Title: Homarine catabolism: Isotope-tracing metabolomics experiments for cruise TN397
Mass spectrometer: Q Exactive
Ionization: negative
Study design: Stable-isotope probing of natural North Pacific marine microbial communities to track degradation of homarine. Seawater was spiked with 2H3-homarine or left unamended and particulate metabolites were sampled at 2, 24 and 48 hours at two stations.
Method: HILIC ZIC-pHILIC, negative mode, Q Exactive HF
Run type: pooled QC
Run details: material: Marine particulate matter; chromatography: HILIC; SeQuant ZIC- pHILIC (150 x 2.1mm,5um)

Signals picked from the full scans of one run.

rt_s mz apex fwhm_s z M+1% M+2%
872 123.0668 5.7e4 17 - - -
872 153.0663 4.8e4 6 - - -
872 91.0390 4.6e4 12 - - -
872 115.0027 4.3e4 16 - - -
873 61.9982 1.2e5 27 - - -
873 228.0699 7.3e4 16 - - -
873 84.0444 6.1e4 16 - - -
873 85.0032 5.5e4 24 - - -
873 109.0509 4.5e4 8 - - -
874 137.0348 2.3e5 9 - - -
874 140.0457 1.7e5 19 - - -
874 138.0301 1.4e5 19 - - -
874 174.0780 9.3e4 14 - - -
874 243.1002 8.7e4 6 - - -
874 193.0728 8.3e4 16 - - -
874 176.0824 6.8e4 24 - - -
874 239.1059 5.5e4 14 - - -
874 112.0030 5.3e4 6 - - -
874 131.0435 5.1e4 6 - - -
875 188.0574 9.9e4 16 - - -
875 115.0292 6.8e4 9 - - -
875 211.9120 4.5e4 5 - - -
876 80.9157 1.5e5 16 - - -
878 118.9411 4.1e5 5 - - -
878 93.0335 2.9e5 135 - - -
879 152.9169 4.2e5 4 - - -
879 96.7122 3.3e5 3 - - -
882 100.9592 5.5e5 16 - - -
882 620.8511 3.7e5 8 - - -
884 124.9541 5.5e5 15 - - -
884 316.8613 5.2e5 17 - - -
884 150.0665 4.5e5 13 - - -
884 390.8628 4.2e5 14 - - -
885 88.0030 5.8e5 14 - - -
885 84.0081 4.1e5 24 - - -
886 96.9841 4.6e5 16 - - -
886 96.9341 3.9e5 11 - - -
887 61.1153 4.7e5 28 - - -
887 81.9520 3.6e5 13 - - -
889 97.0292 3.3e5 10 - - -
